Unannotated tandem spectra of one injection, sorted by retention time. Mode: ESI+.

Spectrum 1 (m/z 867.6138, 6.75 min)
peak	mass	rel. int. [%]
1	510.379	100
2	397.290	61
3	224.169	44
4	383.275	36
5	270.188	36
6	511.379	31
7	693.507	18
8	142.090	15
9	100.115	15
10	156.107	14
11	398.292	14
12	199.150	11
13	256.170	10
14	225.173	9
15	384.280	9
16	694.511	8
17	510.457	7
18	210.154	7
19	271.191	7
20	287.217	6
21	255.212	6
22	411.270	5
23	512.383	5
24	213.200	5
25	368.297	4
26	461.217	4
27	562.402	4
28	143.085	4

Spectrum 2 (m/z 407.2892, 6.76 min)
peak	mass	rel. int. [%]
1	353.256	100
2	307.250	67
3	243.144	59
4	213.169	55
5	335.244	34
6	199.153	31
7	197.143	24
8	354.258	21
9	371.264	21
10	308.254	18
11	145.104	18
12	271.176	18
13	317.238	18
14	171.119	17
15	231.181	14
16	159.120	14
17	225.168	14
18	133.103	14
19	157.104	13
20	131.086	13
21	161.132	13
22	147.120	12
23	185.137	12
24	209.135	12
25	105.071	11
26	191.111	11
27	211.154	11
28	227.147	11

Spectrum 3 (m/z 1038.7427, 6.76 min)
peak	mass	rel. int. [%]
1	439.339	100
2	199.149	66
3	752.549	55
4	326.250	52
5	227.180	42
6	340.268	40
7	1038.746	35
8	100.114	32
9	156.107	31
10	440.342	30
11	639.461	29
12	413.285	26
13	224.166	23
14	753.561	22
15	327.251	21
16	354.284	21
17	142.088	21
18	638.444	20
19	312.236	20
20	210.155	19
21	341.263	16
22	512.351	14
23	736.544	14
24	621.448	14
25	640.463	13
26	271.202	12
27	455.293	12
28	144.104	11

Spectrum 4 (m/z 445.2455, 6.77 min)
peak	mass	rel. int. [%]
1	445.245	100
2	275.113	65
3	217.107	11
4	387.238	11
5	276.115	8
6	427.235	6
7	388.246	3
8	277.115	1
9	369.229	1
10	100.112	1
11	257.103	1
12	148.061	1
13	197.092	1
14	399.238	1
15	145.102	1
16	428.235	1
17	227.136	1
18	159.115	1

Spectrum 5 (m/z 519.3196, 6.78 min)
peak	mass	rel. int. [%]
1	519.319	100
2	349.186	27
3	199.145	20
4	156.104	16
5	128.107	11
6	100.112	10
7	114.094	7
8	224.167	7
9	142.086	6
10	326.247	5
11	171.150	5
12	316.226	5
13	157.100	5
14	156.137	5
15	350.188	5
16	245.188	4
17	100.040	4
18	172.132	4
19	210.151	4
20	287.197	3
21	284.201	3
22	213.125	3
23	144.104	3
24	182.117	2
25	225.163	2
26	210.114	2
27	130.052	2
28	312.230	2

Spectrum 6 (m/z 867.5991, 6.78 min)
peak	mass	rel. int. [%]
1	510.370	100
2	224.165	62
3	397.285	61
4	270.182	49
5	383.269	40
6	511.371	29
7	398.286	21
8	100.114	20
9	693.492	20
10	156.101	16
11	256.164	11
12	675.484	10
13	255.209	8
14	287.209	7
15	241.194	6
16	384.269	6
17	210.150	6
18	225.168	6
19	368.294	6
20	199.147	5
21	271.185	5
22	142.087	5
23	343.170	5
24	182.120	5
25	676.500	5
26	580.416	5
27	694.483	5
28	435.302	4

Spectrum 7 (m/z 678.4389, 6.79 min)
peak	mass	rel. int. [%]
1	199.145	100
2	100.113	81
3	293.154	78
4	298.215	66
5	425.313	65
6	142.085	50
7	250.114	44
8	240.160	40
9	172.137	37
10	171.151	34
11	114.092	31
12	144.102	29
13	406.201	29
14	354.273	27
15	156.102	27
16	323.232	27
17	364.194	26
18	128.109	26
19	257.190	25
20	378.209	25
21	157.098	25
22	98.097	24
23	182.118	22
24	303.140	21
25	321.147	21
26	621.899	20
27	197.130	20
28	180.101	19

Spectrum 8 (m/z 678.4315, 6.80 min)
peak	mass	rel. int. [%]
1	100.112	100
2	199.144	85
3	293.152	62
4	425.312	59
5	144.102	50
6	156.101	43
7	298.212	40
8	171.148	34
9	172.132	33
10	157.096	33
11	303.134	31
12	210.146	29
13	250.108	27
14	142.086	26
15	128.106	25
16	284.194	25
17	364.196	23
18	240.158	22
19	182.120	22
20	257.180	21
21	413.273	20
22	114.090	19
23	406.202	19
24	98.095	19
25	378.205	18
26	621.890	18
27	622.394	18
28	270.180	18

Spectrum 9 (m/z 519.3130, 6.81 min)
peak	mass	rel. int. [%]
1	519.314	100
2	199.143	58
3	128.106	49
4	156.101	33
5	349.180	28
6	114.091	23
7	224.164	23
8	100.112	21
9	172.131	20
10	171.149	19
11	142.087	17
12	316.221	17
13	210.150	17
14	157.097	15
15	100.039	14
16	144.101	12
17	243.170	10
18	200.142	10
19	245.184	10
20	439.327	9
21	284.196	9
22	326.243	9
23	257.186	8
24	285.181	8
25	213.124	8
26	312.229	7
27	327.244	7
28	228.127	6

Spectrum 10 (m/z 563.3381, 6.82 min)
peak	mass	rel. int. [%]
1	563.338	100
2	393.208	19
3	394.209	4
4	224.162	2
5	156.139	2
6	177.086	2
7	561.323	1
8	395.219	1
9	100.113	1
10	358.232	1
11	210.135	1
12	142.084	1
13	160.094	1
14	393.308	1
15	256.170	1
16	143.081	1
17	239.124	1
18	302.169	1
19	241.188	1
20	159.082	1
21	242.100	1
22	194.116	1
23	157.093	1
24	253.155	1
25	337.252	1
26	178.092	1
27	270.169	1
28	434.115	1

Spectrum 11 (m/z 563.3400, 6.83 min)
peak	mass	rel. int. [%]
1	563.339	100
2	393.208	18
3	394.213	3
4	224.166	3
5	561.337	2
6	270.181	2
7	177.090	2
8	120.080	2
9	160.098	2
10	156.137	2
11	199.139	2
12	100.110	1
13	335.228	1
14	242.094	1
15	303.169	1
16	154.118	1
17	285.118	1
18	134.087	1
19	241.192	1
20	210.145	1
21	142.084	1
22	397.279	1
23	156.097	1
24	199.169	1
25	189.110	1
26	223.144	1
27	219.118	1
28	222.151	1

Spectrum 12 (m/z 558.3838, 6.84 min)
peak	mass	rel. int. [%]
1	197.153	100
2	133.086	18
3	177.090	18
4	177.113	14
5	198.155	13
6	199.167	7
7	270.183	7
8	199.144	6
9	241.195	6
10	135.114	6
11	227.167	6
12	175.116	6
13	268.137	6
14	245.182	5
15	171.121	5
16	100.039	5
17	128.108	5
18	169.098	5
19	224.163	5
20	329.686	5
21	221.141	5
22	100.112	5
23	143.086	5
24	151.078	5
25	427.284	5
26	399.181	5
27	153.127	5
28	157.102	5

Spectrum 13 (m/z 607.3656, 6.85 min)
peak	mass	rel. int. [%]
1	607.366	100
2	437.234	16
3	166.086	4
4	289.155	3
5	438.241	3
6	271.145	2
7	148.072	2
8	114.090	2
9	229.134	2
10	290.158	2
11	156.097	1
12	100.112	1
13	167.092	1
14	273.158	1
15	157.100	1
16	222.152	1
17	439.228	1
18	604.314	1
19	199.145	1
20	604.853	1
21	142.081	1
22	172.135	1
23	605.338	1
24	604.822	1
25	219.133	1
26	284.200	1
27	205.074	1
28	605.369	1

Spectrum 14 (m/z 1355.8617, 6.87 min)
peak	mass	rel. int. [%]
1	1355.864	100
2	142.086	35
3	425.309	34
4	1337.857	20
5	526.361	19
6	413.274	15
7	710.480	15
8	114.090	14
9	1338.851	14
10	510.363	12
11	241.192	9
12	222.147	9
13	384.284	9
14	199.142	9
15	653.458	9
16	298.211	8
17	303.137	8
18	426.312	8
19	527.359	8
20	1339.869	8
21	540.367	8
22	395.268	7
23	100.112	7
24	837.575	7
25	271.199	7
26	240.157	7
27	171.148	6
28	185.131	6

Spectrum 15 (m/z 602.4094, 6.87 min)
peak	mass	rel. int. [%]
1	197.154	100
2	133.086	25
3	198.155	24
4	166.086	21
5	289.152	15
6	177.113	14
7	199.144	12
8	148.075	7
9	345.145	6
10	271.141	6
11	245.183	6
12	172.129	5
13	153.125	5
14	154.122	5
15	105.069	5
16	284.190	5
17	100.110	5
18	316.222	5
19	273.125	5
20	128.107	4
21	329.225	4
22	173.132	4
23	253.131	4
24	257.185	4
25	299.138	4
26	600.379	4
27	327.213	4
28	568.374	4

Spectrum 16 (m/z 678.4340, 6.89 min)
peak	mass	rel. int. [%]
1	199.144	100
2	425.312	96
3	293.153	91
4	100.112	79
5	298.212	71
6	378.204	64
7	250.110	62
8	171.148	56
9	142.086	53
10	303.138	51
11	144.101	49
12	156.101	46
13	128.107	46
14	240.160	44
15	323.229	42
16	172.132	40
17	406.201	38
18	157.098	37
19	210.149	37
20	114.091	35
21	100.038	31
22	270.183	30
23	215.139	30
24	284.196	29
25	271.199	28
26	354.274	28
27	227.176	27
28	331.131	27

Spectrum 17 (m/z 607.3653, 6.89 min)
peak	mass	rel. int. [%]
1	607.366	100
2	437.234	26
3	289.153	13
4	166.084	12
5	148.076	6
6	438.228	5
7	271.143	4
8	290.157	4
9	177.089	4
10	133.086	3
11	114.091	3
12	229.132	3
13	142.085	2
14	291.168	2
15	241.189	2
16	197.151	2
17	210.113	2
18	438.255	2
19	299.138	2
20	199.145	2
21	165.086	2
22	274.124	2
23	166.115	2
24	289.199	2
25	585.318	2
26	298.202	2
27	301.153	2
28	159.119	2

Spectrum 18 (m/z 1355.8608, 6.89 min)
peak	mass	rel. int. [%]
1	1355.860	100
2	142.086	34
3	425.315	26
4	413.276	18
5	526.360	17
6	1337.832	16
7	114.091	16
8	199.144	12
9	1338.862	11
10	653.461	10
11	710.479	9
12	210.148	9
13	354.272	9
14	298.212	8
15	540.373	8
16	837.582	8
17	241.191	8
18	1339.858	7
19	510.365	7
20	426.314	7
21	143.086	7
22	830.509	7
23	1106.770	7
24	250.112	7
25	527.360	7
26	156.102	6
27	270.182	6
28	222.148	6

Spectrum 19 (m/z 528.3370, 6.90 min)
peak	mass	rel. int. [%]
1	197.153	100
2	103.039	18
3	198.157	17
4	133.086	12
5	351.303	10
6	144.101	9
7	199.140	8
8	473.324	8
9	255.210	7
10	201.165	7
11	156.102	6
12	401.284	6
13	177.112	6
14	128.108	6
15	185.130	6
16	209.148	6
17	472.322	5
18	136.118	5
19	283.237	5
20	271.165	5
21	299.164	5
22	122.028	5
23	135.115	5
24	147.064	5
25	207.121	5
26	490.335	5
27	213.165	4
28	175.145	4

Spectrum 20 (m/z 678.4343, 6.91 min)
peak	mass	rel. int. [%]
1	199.143	100
2	293.153	95
3	425.312	61
4	100.111	60
5	298.212	59
6	378.205	50
7	142.087	46
8	156.102	40
9	171.148	38
10	172.132	37
11	128.105	36
12	303.136	35
13	240.159	34
14	250.110	33
15	323.232	30
16	157.097	27
17	215.138	27
18	98.095	27
19	426.316	26
20	270.179	26
21	114.091	26
22	144.101	26
23	406.196	25
24	222.148	24
25	210.149	21
26	284.197	20
27	200.145	19
28	621.889	18

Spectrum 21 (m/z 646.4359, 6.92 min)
peak	mass	rel. int. [%]
1	197.153	100
2	133.085	37
3	177.110	21
4	198.155	17
5	459.269	11
6	135.118	9
7	99.043	9
8	646.434	7
9	177.053	7
10	309.191	6
11	611.401	6
12	238.104	6
13	221.138	6
14	97.059	5
15	241.179	5
16	644.389	5
17	216.123	5
18	283.169	5
19	142.088	4
20	326.241	4
21	643.336	4
22	213.122	4
23	175.100	4
24	233.074	4
25	612.407	4
26	227.138	4
27	199.143	4
28	95.086	4

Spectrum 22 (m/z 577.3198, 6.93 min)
peak	mass	rel. int. [%]
1	577.320	100
2	407.188	18
3	519.314	6
4	349.182	5
5	520.316	3
6	408.194	3
7	559.307	3
8	409.196	2
9	166.090	1
10	198.156	1
11	304.126	1
12	521.216	1
13	143.101	1
14	146.117	1
15	319.136	1
16	575.329	1
17	142.086	1
18	133.101	1
19	245.080	1
20	389.183	1
21	301.118	1
22	128.107	1
23	156.107	1
24	560.291	1
25	391.188	1
26	149.134	1
27	213.125	1
28	405.946	1

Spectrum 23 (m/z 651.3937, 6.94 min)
peak	mass	rel. int. [%]
1	651.393	100
2	238.108	10
3	481.262	8
4	177.090	5
5	239.107	3
6	177.111	3
7	133.085	3
8	204.086	3
9	649.371	3
10	138.053	3
11	198.156	2
12	128.042	2
13	136.070	2
14	482.267	2
15	197.149	2
16	177.058	2
17	222.148	2
18	427.355	2
19	284.195	2
20	483.255	2
21	540.316	2
22	325.198	2
23	467.307	2
24	354.218	2
25	385.220	2
26	399.305	2
27	217.121	2
28	359.192	2

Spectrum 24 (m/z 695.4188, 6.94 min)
peak	mass	rel. int. [%]
1	695.419	100
2	525.286	6
3	572.856	5
4	573.354	3
5	637.400	3
6	636.898	3
7	198.156	2
8	627.891	2
9	199.144	2
10	509.298	2
11	182.114	2
12	316.215	2
13	210.148	1
14	185.125	1
15	212.132	1
16	537.339	1
17	184.133	1
18	197.156	1
19	175.111	1
20	240.164	1
21	472.329	1
22	128.108	1
23	100.110	1
24	142.083	1
25	564.359	1
26	516.316	1
27	390.715	1
28	526.296	1

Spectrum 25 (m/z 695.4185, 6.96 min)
peak	mass	rel. int. [%]
1	695.420	100
2	572.856	5
3	525.292	5
4	100.110	5
5	156.101	4
6	636.885	3
7	198.157	3
8	128.106	3
9	666.905	3
10	637.395	3
11	516.316	2
12	526.282	2
13	688.912	2
14	197.150	2
15	212.125	2
16	381.243	2
17	154.082	2
18	177.059	2
19	452.755	2
20	693.404	2
21	133.082	2
22	420.753	2
23	199.144	2
24	365.198	2
25	142.088	2
26	573.351	2
27	637.901	2
28	674.890	2

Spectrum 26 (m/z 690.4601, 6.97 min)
peak	mass	rel. int. [%]
1	197.153	100
2	133.086	48
3	100.111	18
4	177.113	15
5	198.156	14
6	156.099	14
7	293.155	14
8	222.144	13
9	221.135	13
10	177.093	12
11	114.093	12
12	503.304	11
13	142.085	11
14	303.141	11
15	240.157	10
16	509.318	9
17	576.346	8
18	188.106	8
19	199.142	8
20	473.314	8
21	480.272	8
22	219.125	8
23	98.097	8
24	129.098	8
25	154.119	8
26	134.096	7
27	534.333	7
28	99.046	7

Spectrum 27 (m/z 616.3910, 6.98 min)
peak	mass	rel. int. [%]
1	197.154	100
2	142.083	34
3	198.159	27
4	103.040	25
5	133.087	15
6	114.091	14
7	298.213	13
8	227.179	11
9	343.168	11
10	147.061	10
11	115.094	10
12	172.136	10
13	100.111	9
14	199.141	9
15	154.126	9
16	156.104	9
17	186.119	8
18	395.253	8
19	429.235	8
20	177.111	8
21	191.094	8
22	235.118	8
23	265.135	7
24	365.143	7
25	99.043	7
26	135.114	7
27	271.172	7
28	241.186	7

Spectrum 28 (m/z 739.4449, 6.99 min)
peak	mass	rel. int. [%]
1	739.445	100
2	569.309	6
3	199.144	3
4	128.112	3
5	133.085	3
6	583.278	2
7	251.158	2
8	210.146	2
9	307.254	2
10	736.394	2
11	417.298	2
12	140.073	2
13	114.086	2
14	157.101	2
15	244.087	2
16	156.099	2
17	283.137	2
18	585.238	2
19	332.214	2
20	318.164	2
21	267.173	2
22	613.287	2
23	198.156	2
24	450.663	2
25	465.220	2
26	293.090	2
27	346.143	2
28	179.086	2

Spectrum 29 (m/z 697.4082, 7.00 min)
peak	mass	rel. int. [%]
1	695.418	100
2	697.413	26
3	572.856	19
4	573.358	18
5	199.141	17
6	636.899	17
7	241.193	14
8	637.402	13
9	212.125	13
10	359.183	11
11	142.085	10
12	166.123	10
13	180.101	10
14	637.896	10
15	156.101	9
16	516.321	9
17	240.159	9
18	316.215	8
19	480.783	8
20	224.163	8
21	573.852	8
22	100.110	8
23	396.731	7
24	157.103	7
25	355.210	7
26	390.206	7
27	299.140	7
28	383.225	7

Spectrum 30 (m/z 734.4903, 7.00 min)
peak	mass	rel. int. [%]
1	197.153	100
2	133.088	46
3	198.157	28
4	142.085	20
5	177.112	17
6	464.212	16
7	467.238	13
8	179.142	13
9	287.180	13
10	100.113	12
11	279.235	11
12	219.107	11
13	270.177	10
14	589.303	10
15	118.904	10
16	163.034	10
17	355.727	9
18	210.149	9
19	259.167	9
20	340.264	9
21	93.069	9
22	241.181	9
23	219.127	9
24	700.470	9
25	658.839	9
26	159.805	8
27	185.129	8
28	136.119	8

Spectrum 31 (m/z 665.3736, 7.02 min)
peak	mass	rel. int. [%]
1	665.371	100
2	495.234	7
3	199.146	6
4	607.370	5
5	371.263	4
6	142.088	4
7	257.188	4
8	372.254	3
9	345.186	3
10	187.153	3
11	496.241	3
12	224.162	3
13	497.241	3
14	197.156	3
15	177.089	3
16	283.137	3
17	525.282	3
18	518.330	3
19	647.350	3
20	204.071	3
21	323.094	3
22	606.278	3
23	663.371	2
24	474.323	2
25	235.128	2
26	397.291	2
27	270.176	2
28	492.940	2

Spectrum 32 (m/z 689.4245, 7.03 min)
peak	mass	rel. int. [%]
1	197.153	100
2	100.111	51
3	210.149	38
4	133.086	33
5	199.145	30
6	149.093	28
7	128.108	25
8	358.275	25
9	250.107	25
10	284.193	25
11	463.803	24
12	98.094	22
13	687.352	22
14	154.078	22
15	198.154	21
16	156.105	21
17	173.088	21
18	157.094	21
19	114.092	20
20	369.253	20
21	177.107	20
22	164.110	20
23	224.164	19
24	371.251	19
25	240.163	19
26	353.241	19
27	253.158	19
28	686.368	19

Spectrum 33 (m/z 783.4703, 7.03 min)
peak	mass	rel. int. [%]
1	783.472	100
2	380.282	9
3	177.115	6
4	371.215	6
5	780.448	6
6	156.095	6
7	377.226	6
8	466.262	6
9	331.154	5
10	96.060	5
11	371.258	5
12	781.401	5
13	571.347	5
14	480.182	5
15	199.142	5
16	272.214	4
17	781.475	4
18	200.143	4
19	258.077	4
20	252.084	4
21	429.264	4
22	346.110	4
23	299.132	4
24	373.113	4
25	644.889	4
26	144.073	4
27	216.116	4
28	245.098	4

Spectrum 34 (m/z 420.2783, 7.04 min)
peak	mass	rel. int. [%]
1	295.146	100
2	146.114	37
3	179.138	34
4	121.102	34
5	166.084	32
6	245.227	31
7	109.103	30
8	337.172	28
9	156.103	28
10	296.150	28
11	163.150	28
12	123.116	27
13	180.098	26
14	97.101	25
15	147.118	25
16	169.123	25
17	402.268	24
18	122.027	24
19	161.133	24
20	299.145	24
21	149.132	23
22	371.247	23
23	263.234	21
24	125.127	20
25	153.128	20
26	232.141	20
27	155.109	19
28	91.054	19

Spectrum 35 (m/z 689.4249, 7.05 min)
peak	mass	rel. int. [%]
1	197.154	100
2	133.085	40
3	98.096	30
4	689.419	30
5	147.063	27
6	100.113	25
7	240.161	23
8	210.148	23
9	199.142	22
10	157.096	21
11	250.107	21
12	508.331	19
13	431.273	18
14	128.110	18
15	255.154	18
16	687.352	17
17	198.156	16
18	156.102	16
19	147.047	16
20	241.179	16
21	371.256	16
22	633.379	16
23	293.151	15
24	169.139	15
25	171.147	15
26	134.090	14
27	356.251	14
28	607.390	14

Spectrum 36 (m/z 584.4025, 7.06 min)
peak	mass	rel. int. [%]
1	297.123	100
2	199.145	40
3	298.127	36
4	156.138	28
5	299.139	14
6	245.188	14
7	156.104	12
8	241.191	12
9	128.107	9
10	171.148	9
11	216.118	9
12	133.100	8
13	269.187	8
14	242.204	7
15	316.223	7
16	355.259	7
17	185.128	6
18	200.149	6
19	285.123	6
20	100.111	6
21	566.253	6
22	142.087	6
23	340.221	6
24	210.148	6
25	157.100	5
26	281.125	5
27	253.132	5
28	301.152	5

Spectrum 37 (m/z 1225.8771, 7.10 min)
peak	mass	rel. int. [%]
1	373.276	100
2	355.265	62
3	374.278	23
4	817.585	18
5	356.268	13
6	818.589	9
7	391.285	7
8	799.575	5
9	800.576	4
10	375.280	3
11	819.592	3
12	392.288	2
13	357.271	2
14	337.254	2
15	781.564	2
16	801.578	1

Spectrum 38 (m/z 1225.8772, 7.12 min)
peak	mass	rel. int. [%]
1	373.275	100
2	355.264	61
3	374.278	29
4	817.584	18
5	356.267	16
6	818.589	11
7	391.285	8
8	799.572	7
9	375.281	4
10	800.578	4
11	357.270	3
12	392.289	3
13	819.591	3
14	781.559	2
15	337.254	2
16	782.567	1
17	801.591	1

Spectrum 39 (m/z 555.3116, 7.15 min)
peak	mass	rel. int. [%]
1	555.311	100
2	333.207	40
3	130.084	19
4	144.102	19
5	183.065	15
6	270.175	14
7	119.085	13
8	189.165	12
9	231.173	12
10	122.029	12
11	224.165	12
12	274.109	11
13	156.138	10
14	148.100	8
15	100.112	8
16	426.268	8
17	203.178	8
18	133.100	8
19	378.265	7
20	156.101	7
21	355.259	7
22	164.034	7
23	241.189	6
24	269.189	6
25	395.302	6
26	135.119	6
27	105.070	6
28	163.149	6

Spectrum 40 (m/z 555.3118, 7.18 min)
peak	mass	rel. int. [%]
1	555.310	100
2	333.203	57
3	144.102	31
4	189.164	29
5	156.141	22
6	130.087	21
7	119.086	18
8	274.112	17
9	129.068	16
10	215.178	16
11	231.174	15
12	203.182	15
13	413.238	14
14	357.275	14
15	378.267	14
16	243.149	13
17	355.268	13
18	107.086	12
19	255.206	12
20	397.322	12
21	395.310	11
22	465.260	11
23	394.303	11
24	109.101	10
25	395.231	10
26	534.278	10
27	128.106	10
28	147.112	10

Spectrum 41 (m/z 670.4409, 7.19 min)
peak	mass	rel. int. [%]
1	100.112	100
2	199.145	90
3	270.182	85
4	142.086	51
5	224.164	49
6	156.102	45
7	397.283	40
8	298.214	39
9	425.309	30
10	114.091	29
11	171.150	24
12	143.083	20
13	273.163	19
14	323.231	19
15	188.112	17
16	128.107	17
17	512.352	16
18	154.126	16
19	271.190	16
20	301.158	15
21	227.180	15
22	260.267	14
23	475.853	14
24	355.262	14
25	524.378	14
26	354.283	13
27	510.367	13
28	241.190	13

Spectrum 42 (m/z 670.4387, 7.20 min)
peak	mass	rel. int. [%]
1	100.112	100
2	270.181	96
3	199.144	74
4	397.282	46
5	128.108	44
6	224.164	40
7	156.103	37
8	171.149	27
9	398.283	26
10	298.213	26
11	188.113	25
12	425.310	23
13	143.084	22
14	142.087	22
15	271.186	21
16	355.261	20
17	114.092	19
18	259.141	16
19	426.312	15
20	227.175	15
21	273.166	14
22	107.085	13
23	400.196	13
24	200.148	13
25	301.158	12
26	313.154	12
27	244.100	12
28	115.087	12

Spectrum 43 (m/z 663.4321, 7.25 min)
peak	mass	rel. int. [%]
1	100.112	100
2	293.153	74
3	355.264	66
4	199.145	44
5	298.210	44
6	172.135	37
7	294.158	35
8	210.148	35
9	425.312	33
10	142.087	33
11	378.210	32
12	114.088	32
13	250.111	32
14	156.103	29
15	406.204	28
16	415.762	28
17	157.098	27
18	171.149	26
19	383.270	25
20	364.179	25
21	426.311	24
22	373.272	24
23	354.273	23
24	661.401	22
25	510.377	22
26	154.127	21
27	270.180	20
28	606.893	20

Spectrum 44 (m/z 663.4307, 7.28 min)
peak	mass	rel. int. [%]
1	100.112	100
2	293.154	79
3	210.150	70
4	425.311	60
5	199.145	56
6	171.148	51
7	298.214	48
8	378.209	44
9	142.087	38
10	383.266	36
11	156.102	36
12	284.199	32
13	510.373	31
14	172.134	31
15	250.111	27
16	406.233	25
17	157.097	25
18	364.191	22
19	354.275	21
20	182.115	21
21	606.897	20
22	270.181	20
23	491.282	20
24	496.346	19
25	406.207	19
26	663.424	18
27	312.229	18
28	100.040	18

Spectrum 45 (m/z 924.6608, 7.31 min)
peak	mass	rel. int. [%]
1	439.329	100
2	326.245	70
3	199.145	66
4	440.333	37
5	156.103	28
6	604.443	24
7	312.230	24
8	224.164	19
9	605.444	16
10	622.457	15
11	327.246	15
12	213.196	11
13	210.150	10
14	623.462	10
15	128.108	9
16	340.223	9
17	200.149	9
18	364.258	9
19	313.232	8
20	100.112	7
21	142.087	6
22	225.168	6
23	423.362	6
24	924.664	6
25	441.337	5
26	157.106	5
27	491.359	5
28	510.371	5

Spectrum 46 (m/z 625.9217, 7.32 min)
peak	mass	rel. int. [%]
1	623.038	100
2	199.146	75
3	624.037	51
4	156.101	46
5	128.107	46
6	144.101	44
7	197.129	41
8	172.133	38
9	100.112	36
10	224.165	34
11	215.142	34
12	142.087	32
13	171.145	29
14	114.091	28
15	227.175	25
16	157.097	25
17	100.040	24
18	200.149	23
19	622.032	22
20	257.186	22
21	240.156	22
22	154.124	21
23	141.065	20
24	323.239	19
25	425.315	19
26	271.167	18
27	115.086	18
28	284.192	18

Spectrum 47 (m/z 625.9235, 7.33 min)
peak	mass	rel. int. [%]
1	623.034	100
2	199.144	72
3	157.099	54
4	128.106	52
5	100.112	41
6	622.027	38
7	144.104	37
8	224.163	36
9	257.186	36
10	624.032	33
11	154.123	33
12	156.102	32
13	100.038	30
14	114.091	29
15	228.124	29
16	171.151	28
17	215.139	27
18	210.151	26
19	142.089	24
20	197.130	22
21	243.170	22
22	239.173	22
23	439.324	22
24	326.246	21
25	425.310	21
26	253.156	20
27	271.205	18
28	240.159	18

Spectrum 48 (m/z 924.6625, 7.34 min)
peak	mass	rel. int. [%]
1	439.330	100
2	326.245	65
3	199.144	53
4	312.231	26
5	440.334	23
6	224.165	20
7	622.458	20
8	156.102	20
9	604.447	17
10	327.252	15
11	210.150	12
12	313.236	11
13	623.459	10
14	605.452	10
15	128.107	10
16	340.227	8
17	100.113	8
18	200.147	8
19	171.151	7
20	225.169	7
21	491.370	6
22	194.118	6
23	299.141	5
24	924.659	5
25	364.260	5
26	511.383	5
27	109.103	5
28	624.448	4

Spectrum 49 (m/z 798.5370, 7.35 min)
peak	mass	rel. int. [%]
1	425.313	100
2	514.361	78
3	199.145	71
4	257.189	68
5	243.172	46
6	172.135	45
7	165.094	44
8	217.155	43
9	298.218	42
10	426.316	33
11	483.317	33
12	156.104	30
13	325.178	24
14	515.360	24
15	339.234	24
16	285.177	24
17	356.215	23
18	185.160	22
19	427.354	22
20	258.192	21
21	299.236	20
22	582.385	19
23	129.109	19
24	128.105	19
25	199.178	18
26	200.145	18
27	323.231	18
28	709.469	18

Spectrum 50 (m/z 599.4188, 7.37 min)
peak	mass	rel. int. [%]
1	253.134	100
2	254.140	42
3	157.097	36
4	199.145	31
5	287.136	29
6	269.188	27
7	255.143	24
8	313.133	20
9	180.109	19
10	171.149	19
11	100.043	18
12	211.127	17
13	211.123	17
14	156.139	17
15	298.210	17
16	166.124	17
17	225.100	16
18	257.213	16
19	130.051	16
20	166.080	16
21	123.044	15
22	194.121	15
23	291.176	15
24	239.119	15
25	284.195	15
26	580.395	15
27	581.400	15
28	510.356	14

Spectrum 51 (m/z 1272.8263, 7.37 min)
peak	mass	rel. int. [%]
1	1272.829	100
2	1270.814	8
3	527.355	8
4	1252.865	8
5	312.234	7
6	1253.888	7
7	230.140	6
8	155.070	6
9	100.042	6
10	1251.846	5
11	163.061	5
12	323.099	5
13	228.138	5
14	197.130	5
15	591.327	4
16	1099.400	4
17	213.125	4
18	144.105	4
19	1253.862	4
20	129.105	4
21	197.150	4
22	1188.826	4
23	441.386	4
24	118.073	4
25	296.255	4
26	587.209	4
27	727.497	4
28	210.114	4

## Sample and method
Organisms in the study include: Homo sapiens, Rattus norvegicus
MS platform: maXis
Preparation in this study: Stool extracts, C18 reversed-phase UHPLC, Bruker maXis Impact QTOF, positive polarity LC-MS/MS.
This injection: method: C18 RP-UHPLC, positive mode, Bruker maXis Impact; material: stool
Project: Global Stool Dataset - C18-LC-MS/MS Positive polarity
